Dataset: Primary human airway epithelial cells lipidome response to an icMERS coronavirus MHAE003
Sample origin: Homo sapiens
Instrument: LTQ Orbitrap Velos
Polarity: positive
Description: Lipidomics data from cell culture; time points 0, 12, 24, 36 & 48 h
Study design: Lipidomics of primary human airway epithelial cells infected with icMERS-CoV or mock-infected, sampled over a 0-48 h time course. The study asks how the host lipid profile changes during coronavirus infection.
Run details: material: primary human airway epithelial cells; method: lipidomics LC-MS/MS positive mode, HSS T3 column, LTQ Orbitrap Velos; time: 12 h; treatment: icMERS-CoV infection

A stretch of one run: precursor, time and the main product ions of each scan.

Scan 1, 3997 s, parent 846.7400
184.121 645
185.118 132
186.196 38
659.899 17
660.816 32
661.845 999
662.937 17
828.124 36
829.003 189
830.031 25

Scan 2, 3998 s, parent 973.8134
576.956 72
872.132 96
880.105 51
898.210 79
914.166 93
916.054 87
938.317 83
955.168 238
956.099 999
957.123 97

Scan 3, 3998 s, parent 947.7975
550.771 45
866.138 60
872.093 78
887.377 48
888.098 81
889.226 105
890.163 112
929.211 312
930.124 999
931.102 68

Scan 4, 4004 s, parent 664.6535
552.610 88
605.007 24
606.522 22
607.620 86
608.630 765
629.045 54
629.794 141
645.991 62
646.900 999
647.848 212

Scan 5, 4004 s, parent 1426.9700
575.720 340
576.713 289
577.711 313
823.709 417
849.735 932
850.745 779
851.731 999
852.728 396
877.755 430
878.758 250

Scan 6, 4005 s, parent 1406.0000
575.622 278
688.875 319
802.856 297
891.357 326
1346.190 278
1347.099 310
1370.010 288
1387.671 259
1388.505 999
1389.421 253

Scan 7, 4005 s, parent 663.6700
551.529 154
603.879 24
606.015 16
607.616 999
608.802 33
619.834 17
627.950 29
645.008 73
645.908 321
646.895 77

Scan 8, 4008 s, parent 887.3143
184.140 149
758.049 99
799.931 116
827.120 121
828.147 136
829.200 128
841.131 78
851.372 200
869.094 999
870.045 845

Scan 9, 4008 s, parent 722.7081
184.186 106
453.650 155
646.959 132
664.263 74
664.900 246
687.067 75
687.977 75
703.971 135
704.925 999
705.892 397

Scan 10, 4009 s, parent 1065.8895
433.420 60
456.467 37
473.512 86
505.536 574
561.688 211
702.802 31
825.898 74
994.122 139
1017.146 49
1034.168 999

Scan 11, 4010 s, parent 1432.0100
378.042 405
458.101 551
520.188 458
550.629 648
578.898 692
839.681 701
843.694 499
853.619 448
883.802 406
1414.491 999

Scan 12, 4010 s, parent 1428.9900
577.781 463
578.781 380
824.761 490
825.818 440
850.702 633
851.712 999
852.806 819
853.836 540
878.757 388
879.763 371

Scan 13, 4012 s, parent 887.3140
575.763 238
589.663 364
591.637 435
615.758 438
830.099 163
831.007 202
854.045 178
871.049 764
872.068 999
872.933 201

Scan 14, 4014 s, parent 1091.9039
433.486 60
473.517 83
487.542 64
488.560 58
505.546 515
587.721 240
825.896 76
1020.122 132
1043.178 51
1060.169 999

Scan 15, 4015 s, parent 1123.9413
520.644 531
524.961 355
536.531 214
548.567 211
563.676 209
600.919 999
1012.323 222
1064.455 284
1092.364 569
1106.295 779

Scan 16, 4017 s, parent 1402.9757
507.580 332
745.392 408
825.737 452
883.170 353
932.106 730
1154.599 431
1368.454 339
1385.571 354
1386.332 999
1394.927 740

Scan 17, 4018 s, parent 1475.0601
198.973 184
278.940 999
296.950 527
575.503 332
576.503 322
603.533 274
604.534 300
871.452 188
872.447 218
899.469 175

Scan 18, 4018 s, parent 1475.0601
575.614 223
603.823 145
853.739 539
854.806 360
871.708 999
872.754 392
881.780 542
882.757 329
899.769 913
900.743 548

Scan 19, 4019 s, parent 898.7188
184.084 999
615.814 98
616.695 115
634.685 96
641.786 114
713.855 292
841.000 86
880.080 233
881.045 450
881.958 88

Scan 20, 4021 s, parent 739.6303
466.658 134
495.817 156
523.723 151
524.755 160
608.940 556
681.952 188
683.778 999
721.084 295
721.940 712
722.918 275

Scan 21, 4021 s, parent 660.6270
572.894 50
584.897 57
586.884 62
600.694 74
601.948 80
602.868 96
624.950 96
641.883 197
642.887 999
643.831 148

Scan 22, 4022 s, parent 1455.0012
577.753 363
605.870 353
850.824 436
851.812 567
852.778 655
853.821 505
878.907 419
879.839 999
880.776 854
881.811 681

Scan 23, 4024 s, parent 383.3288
137.166 290
157.171 466
163.197 507
175.211 323
215.268 322
243.267 363
253.300 421
303.340 370
327.341 999
364.703 292

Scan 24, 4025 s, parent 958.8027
577.711 142
603.758 262
641.801 192
659.860 200
906.099 289
908.045 999
924.069 713
940.265 158
941.155 597
942.177 153

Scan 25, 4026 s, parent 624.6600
301.360 81
369.249 415
564.730 30
568.913 74
578.817 52
588.870 67
589.928 162
605.957 115
606.884 999
607.790 127

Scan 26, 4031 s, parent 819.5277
184.058 173
185.061 58
322.073 208
463.568 999
633.868 34
634.819 379
700.047 34
801.145 184
802.034 232
802.752 224

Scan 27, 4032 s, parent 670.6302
524.843 37
525.782 95
538.811 335
539.778 999
553.888 56
606.888 35
607.887 290
651.955 64
652.838 108
653.755 44

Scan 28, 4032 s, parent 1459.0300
401.479 664
854.854 999
871.739 782
885.964 949
1063.620 623
1175.108 634
1185.092 631
1304.387 675
1440.668 676
1441.602 963

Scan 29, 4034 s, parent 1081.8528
522.651 539
603.849 441
604.852 473
781.571 852
893.979 281
1049.269 698
1050.289 999
1063.328 872
1064.442 790
1072.288 307

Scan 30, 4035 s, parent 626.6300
282.279 44
283.282 68
301.293 71
353.397 44
368.388 420
369.391 999
370.395 626
590.615 52
608.622 169
626.621 490

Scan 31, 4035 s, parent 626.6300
371.351 154
590.957 44
607.858 895
608.863 999

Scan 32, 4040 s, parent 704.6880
95.085 41
97.101 48
109.101 45
184.073 999
185.076 64
264.267 65
339.290 36
340.293 79
341.293 39
686.673 64

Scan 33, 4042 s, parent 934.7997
577.764 134
601.831 195
603.792 186
617.752 240
882.125 217
884.053 999
900.094 559
901.071 119
916.221 158
917.153 431

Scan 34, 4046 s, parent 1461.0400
603.863 503
849.787 983
854.938 449
857.749 546
867.851 864
885.782 999
887.024 424
1097.233 449
1347.434 431
1443.597 938

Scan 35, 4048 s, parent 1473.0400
851.254 315
853.628 298
871.643 491
872.938 336
879.796 410
897.857 311
898.767 999
899.808 306
1434.942 321
1448.435 281

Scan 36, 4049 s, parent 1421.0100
822.660 685
828.820 504
845.730 810
846.687 999
850.654 503
875.234 477
1116.830 669
1372.714 653
1402.422 572
1403.768 512

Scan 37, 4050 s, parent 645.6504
421.654 99
449.673 103
477.699 112
505.689 107
519.731 126
533.665 106
547.793 93
561.804 101
609.851 115
627.886 999

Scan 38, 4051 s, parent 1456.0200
256.957 125
274.968 999
275.974 116
276.974 170
577.515 157
578.516 148
579.523 103
604.531 157
605.539 186
1298.093 221

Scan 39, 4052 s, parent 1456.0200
604.832 372
605.815 329
850.758 411
851.706 782
852.736 794
853.776 362
877.715 624
878.714 999
879.723 748
880.799 325

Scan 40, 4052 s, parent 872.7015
184.104 483
185.192 27
589.682 20
590.774 22
616.772 28
687.838 999
688.892 15
814.945 18
854.097 58
855.060 110

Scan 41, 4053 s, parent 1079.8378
184.073 999
501.379 270
502.382 261
525.578 92
526.586 148
539.594 113
540.600 68
553.609 141
554.614 137
555.623 70

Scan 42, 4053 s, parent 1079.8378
501.544 828
502.592 722
525.859 571
553.869 568
554.783 640
555.746 412
630.799 416
779.651 410
1048.266 999
1062.260 741

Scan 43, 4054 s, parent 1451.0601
256.957 123
274.968 999
575.500 133
576.506 209
601.518 190
602.516 109
1264.078 53
1268.775 80
1297.462 102
1310.128 60

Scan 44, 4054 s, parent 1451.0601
575.737 298
576.716 238
601.726 271
849.711 878
850.842 600
873.697 236
875.744 824
876.832 999
877.837 218
878.844 275

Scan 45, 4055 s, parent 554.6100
535.935 999
536.861 89

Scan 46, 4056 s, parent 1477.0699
601.817 332
602.798 286
855.781 322
873.874 795
875.817 999
876.850 515
882.817 370
899.903 318
900.970 423
901.900 536

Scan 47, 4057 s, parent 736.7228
465.678 91
467.662 208
491.523 91
494.693 180
521.643 128
678.966 154
701.163 207
701.833 824
718.859 811
719.891 999

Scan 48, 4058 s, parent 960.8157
577.753 223
603.719 135
605.842 115
643.808 129
908.129 157
910.073 730
926.104 821
942.419 182
943.310 604
944.155 999

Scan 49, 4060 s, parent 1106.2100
296.330 47
297.334 33
535.598 16
552.606 482
553.609 999
554.613 497

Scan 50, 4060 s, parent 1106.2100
552.859 539
553.787 999
554.740 496
555.442 26

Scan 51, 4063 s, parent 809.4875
321.394 15
340.121 133
347.677 17
435.529 999
436.253 16
749.858 45
750.806 37
791.047 31
792.174 101
792.786 166

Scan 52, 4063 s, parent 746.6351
184.136 140
419.365 27
420.382 32
552.808 999
553.416 51
605.773 363
686.915 13
727.883 38
728.972 85
729.969 17

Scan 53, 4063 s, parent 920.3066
149.044 645
167.055 222
221.084 999
225.042 984
239.094 662
281.050 320
295.102 271
299.061 559
355.069 155
369.121 79

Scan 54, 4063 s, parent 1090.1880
268.300 10
282.315 90
296.330 265
300.325 28
324.362 12
520.580 56
534.596 53
538.591 977
552.606 999

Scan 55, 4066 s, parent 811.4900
184.070 166
340.081 296
342.107 161
419.513 730
434.691 131
751.793 392
752.815 568
793.049 405
793.989 840
794.697 999

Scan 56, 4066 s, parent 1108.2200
311.729 51
355.256 41
476.887 42
508.288 38
552.607 126
553.608 580
554.612 999
555.616 740
556.616 136
929.193 43

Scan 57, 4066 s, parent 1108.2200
552.863 153
553.832 616
554.823 999
555.820 653
556.831 165
1108.232 10

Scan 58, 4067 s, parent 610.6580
149.044 438
221.084 433
281.051 282
285.008 999
296.330 410
297.333 391
299.060 400
353.396 386
355.068 593
591.664 355

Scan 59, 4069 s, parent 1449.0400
571.755 439
841.108 406
848.845 541
850.850 621
873.894 575
874.995 999
876.773 545
897.309 642
1331.489 554
1370.574 536

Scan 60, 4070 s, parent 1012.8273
408.454 606
436.475 247
437.165 20
464.536 204
549.696 166
577.748 323
605.783 999
606.431 37
758.782 29
995.213 13

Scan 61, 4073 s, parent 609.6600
149.045 191
221.085 214
285.009 316
296.330 473
299.061 229
300.325 752
301.328 409
355.068 999
590.659 249
591.616 191

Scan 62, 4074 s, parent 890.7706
571.732 158
577.847 186
591.709 999
603.744 216
617.753 245
619.862 156
856.098 248
872.307 134
873.225 339
874.043 826

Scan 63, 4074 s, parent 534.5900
281.329 388
283.756 233
298.804 263
324.708 999
325.710 335
352.816 221
503.604 424
517.807 401
518.857 441
519.681 473

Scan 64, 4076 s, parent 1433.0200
853.876 999
858.006 452
871.831 411
880.157 363
1056.935 404
1370.890 495
1373.500 328
1388.654 325
1414.582 458
1415.594 661

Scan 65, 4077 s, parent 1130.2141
300.328 58
384.769 58
436.477 67
552.607 823
553.608 104
554.422 76
578.621 999
637.635 55
924.863 63
1097.602 65

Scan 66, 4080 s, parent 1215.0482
610.677 527
612.728 999
630.639 639
641.770 412
654.733 754
741.781 573
910.702 418
1054.069 440
1170.284 452
1171.483 528

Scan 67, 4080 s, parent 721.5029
184.124 601
595.581 851
596.496 135
661.094 143
675.743 213
686.036 182
688.011 125
703.021 725
703.986 999
704.987 539

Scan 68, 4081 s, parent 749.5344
184.164 293
555.938 267
625.950 179
631.624 144
702.101 618
703.052 228
706.876 306
731.205 551
731.976 999
732.872 912

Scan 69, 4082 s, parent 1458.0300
578.669 487
581.054 321
852.644 262
854.875 554
871.581 333
878.687 344
879.792 999
880.769 398
882.958 296
894.649 267

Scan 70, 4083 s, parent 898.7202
184.106 956
184.930 79
614.864 267
615.881 542
616.806 223
634.732 70
713.971 205
787.089 66
880.214 961
881.135 999

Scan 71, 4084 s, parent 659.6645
295.320 92
323.387 105
435.533 91
491.710 89
533.699 92
575.769 81
603.808 89
623.923 105
641.071 81
641.885 999

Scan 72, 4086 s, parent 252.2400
113.122 28
140.180 216
153.201 268
154.191 10
180.233 999
180.834 105

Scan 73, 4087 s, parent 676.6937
616.896 41
621.000 31
641.019 63
641.977 68
643.823 34
645.066 41
648.989 52
658.036 113
658.975 568
659.932 999

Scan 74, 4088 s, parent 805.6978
184.228 163
620.889 198
664.819 144
746.119 365
749.995 140
762.778 201
769.948 220
787.184 218
788.033 999
789.025 365

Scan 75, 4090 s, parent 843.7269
184.183 999
524.840 52
657.966 71
658.859 794
784.066 78
797.994 49
808.190 84
825.173 97
826.057 721
827.132 126

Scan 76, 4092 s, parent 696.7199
440.672 179
579.810 104
608.956 102
613.940 91
633.903 164
643.823 107
661.972 169
677.964 267
678.878 999
679.880 485

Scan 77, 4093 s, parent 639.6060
145.170 76
173.138 306
201.171 999
219.200 97
243.287 78
437.658 128
604.870 138
620.842 593
621.846 983
622.837 148

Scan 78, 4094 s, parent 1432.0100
577.702 224
578.764 195
852.085 327
852.787 343
853.800 999
854.844 929
855.866 302
1393.976 307
1413.580 212
1414.396 174

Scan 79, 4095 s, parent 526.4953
268.300 7
269.303 7
296.331 5
297.333 7
507.569 7
511.470 5
526.497 999

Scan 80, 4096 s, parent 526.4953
507.846 999

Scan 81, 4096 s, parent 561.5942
337.415 106
435.652 172
449.739 112
463.730 126
491.778 81
505.747 103
525.745 56
529.623 57
543.023 106
543.802 999

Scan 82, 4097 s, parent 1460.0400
575.037 544
839.760 999
867.809 518
875.783 756
883.071 544
901.569 544
1039.396 646
1103.597 725
1168.613 722
1372.454 660

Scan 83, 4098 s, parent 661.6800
585.808 42
601.921 34
603.796 60
605.824 66
619.939 32
625.873 202
629.855 30
642.983 125
643.911 999
644.852 52

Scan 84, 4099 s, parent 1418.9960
797.811 428
825.843 545
843.726 492
844.788 735
1130.667 412
1279.541 363
1372.821 802
1400.702 999
1401.776 702
1402.945 389

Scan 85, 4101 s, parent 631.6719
518.861 36
519.821 36
571.758 38
572.970 45
573.755 59
575.868 55
595.844 64
613.038 79
613.846 999
614.609 94

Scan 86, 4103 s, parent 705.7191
184.080 195
398.699 63
579.655 118
645.890 76
647.958 67
669.977 114
674.069 53
687.042 399
687.969 999
688.902 182

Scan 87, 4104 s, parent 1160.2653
282.316 43
296.330 308
300.325 326
352.392 89
356.387 173
534.597 36
552.606 968
590.662 53
606.663 33
608.668 999

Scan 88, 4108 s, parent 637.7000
577.891 61
581.904 147
595.889 149
602.801 226
605.833 89
607.892 60
619.032 277
619.848 999
620.827 543
621.851 56

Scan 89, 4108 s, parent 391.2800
113.155 283
149.116 805
167.065 155
167.972 17
251.309 11
260.147 32
261.206 165
278.339 34
279.331 999
374.398 13

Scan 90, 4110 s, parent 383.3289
107.114 354
135.181 277
157.143 999
171.117 365
201.229 171
205.235 161
213.134 352
271.214 283
347.934 152
366.418 509

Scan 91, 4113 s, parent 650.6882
590.815 18
591.854 19
592.832 999
593.713 20
594.543 20
615.812 61
622.846 28
631.991 32
632.900 374
633.911 134

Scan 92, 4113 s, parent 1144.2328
541.715 229
552.982 376
557.615 307
566.630 240
585.774 228
592.988 999
805.951 208
892.920 251
1084.366 234
1126.472 658

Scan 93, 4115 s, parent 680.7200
357.655 78
593.858 341
595.890 128
624.878 196
625.698 53
627.903 107
645.894 326
661.985 284
662.924 999
663.892 721

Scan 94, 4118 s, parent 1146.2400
529.671 61
552.897 139
561.615 226
585.764 125
594.012 59
594.914 267
1074.388 104
1097.392 53
1114.231 999
1128.405 149

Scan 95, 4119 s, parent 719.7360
184.194 117
578.737 794
659.879 146
661.948 112
662.845 198
663.845 127
683.994 175
701.043 426
701.943 999
702.911 245

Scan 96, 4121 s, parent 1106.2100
296.330 45
297.333 24
535.602 18
552.606 499
553.609 999
554.613 480

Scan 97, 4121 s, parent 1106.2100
552.879 499
553.859 999
554.825 506
555.461 24

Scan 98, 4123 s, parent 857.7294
717.008 218
798.105 166
800.108 135
801.319 83
801.952 290
812.111 79
822.206 111
839.178 320
840.150 999
841.058 125

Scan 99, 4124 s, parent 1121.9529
279.268 86
339.290 61
348.359 57
388.392 999
391.406 116
431.433 78
463.465 57
529.413 102
822.306 44
1095.370 50

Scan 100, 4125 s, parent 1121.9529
489.594 35
529.596 54
561.666 387
702.870 27
881.982 27
1050.158 110
1073.353 68
1090.236 999
1090.928 37
1104.418 25

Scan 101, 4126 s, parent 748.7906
184.103 182
553.832 75
554.805 164
607.871 325
688.932 104
690.887 120
705.647 258
730.320 156
731.003 999
731.987 429

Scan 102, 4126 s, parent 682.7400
365.665 14
551.926 46
577.960 15
627.862 14
633.938 28
646.057 18
647.021 126
647.938 192
664.893 999
665.851 278

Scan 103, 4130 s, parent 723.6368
578.874 339
606.990 234
625.809 365
662.927 243
665.925 182
679.797 315
687.796 235
705.114 939
705.920 999
706.907 597

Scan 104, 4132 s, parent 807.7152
508.829 234
536.774 214
550.839 278
684.044 183
747.750 249
748.818 227
752.022 291
789.176 503
790.109 999
791.032 195

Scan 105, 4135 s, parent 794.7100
521.671 299
522.669 932
523.667 999
548.678 395
549.680 515
551.677 120
576.737 256
577.702 379
738.817 113
777.949 517

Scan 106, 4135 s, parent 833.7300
535.846 200
576.925 192
648.779 265
774.038 284
774.944 194
778.072 332
799.089 228
802.009 192
816.152 999
817.026 658

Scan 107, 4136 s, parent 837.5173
340.243 342
776.887 69
777.884 431
778.865 999
779.827 126
780.923 673
781.963 439
819.177 232
820.089 441
820.743 483

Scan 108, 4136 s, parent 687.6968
463.664 95
477.658 81
505.704 99
519.727 112
533.681 87
547.752 86
561.784 94
603.821 92
651.920 103
669.930 999

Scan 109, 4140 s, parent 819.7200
519.621 112
520.632 185
547.730 531
548.670 999
549.612 62
550.677 59
575.735 97
576.693 209
802.152 41
802.975 305

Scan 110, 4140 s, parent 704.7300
184.156 158
563.801 59
644.966 52
647.008 71
648.599 59
669.019 97
669.945 90
685.999 247
686.963 999
687.924 784

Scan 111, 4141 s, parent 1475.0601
575.757 169
853.828 799
854.767 259
871.828 830
872.835 673
881.872 437
882.817 231
899.807 999
900.862 448
1192.981 111

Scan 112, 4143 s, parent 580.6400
561.888 581
562.909 999
563.865 439

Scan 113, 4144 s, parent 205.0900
94.920 35
135.033 80
149.115 999
149.966 192
160.986 68
162.146 35
164.155 140
174.941 113
177.806 44
188.014 257

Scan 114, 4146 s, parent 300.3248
69.035 999
84.097 161
153.198 360
181.079 354
241.284 363
245.219 173
275.946 179
284.013 705
289.313 201
291.854 277

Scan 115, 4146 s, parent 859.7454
109.101 48
115.108 36
125.000 53
139.156 35
184.073 999
230.070 38
230.213 41
556.814 37
631.529 48
783.683 37

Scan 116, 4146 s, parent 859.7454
605.855 222
631.852 175
674.937 553
719.088 282
800.086 364
801.105 166
802.068 343
841.220 343
842.217 999
843.043 219

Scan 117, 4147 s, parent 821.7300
521.620 354
522.638 300
523.599 213
548.659 482
549.652 999
550.659 799
576.705 258
577.685 303
578.713 323
804.952 609

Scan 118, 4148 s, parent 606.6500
341.124 653
587.839 181
588.832 999
589.827 284
